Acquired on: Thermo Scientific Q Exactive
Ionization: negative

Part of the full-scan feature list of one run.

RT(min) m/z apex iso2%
14.34 655.108 2.3e6 14
14.34 611.144 1.8e6 -
14.34 327.050 1.6e6 -
14.36 305.068 2.7e6 -
14.36 677.090 2.4e6 12
14.36 549.952 1.9e6 -
14.36 759.093 1.4e6 -
14.36 368.052 1.4e6 -
14.36 316.059 1.3e6 -
14.36 505.988 1.2e6 -
14.36 544.940 1.2e6 -
14.36 398.021 1.0e6 -
14.38 96.969 4.5e7 -
14.38 260.975 2.1e7 2
14.38 298.931 3.3e6 -
14.38 380.934 2.6e6 -
14.38 527.970 2.3e6 -
14.38 216.928 2.0e6 -
14.38 342.895 1.9e6 -
14.38 462.937 1.7e6 -
14.38 447.967 1.7e6 -
14.38 631.955 1.5e6 -
14.38 566.922 1.1e6 -
14.38 580.959 1.1e6 -
14.38 439.022 1.0e6 -
14.38 713.959 1.0e6 -
14.41 178.972 3.3e7 2
14.41 282.957 3.2e7 2
14.41 78.959 1.5e7 -
14.41 200.954 3.8e6 -
14.41 632.952 3.0e6 -
14.41 550.949 2.2e6 -
14.41 506.901 1.8e6 -
14.41 588.904 1.8e6 -
14.41 670.907 1.7e6 -
14.41 402.916 1.6e6 -
14.41 424.898 1.5e6 -
14.41 484.919 1.4e6 -
14.41 468.945 1.4e6 -
14.41 320.913 1.3e6 -
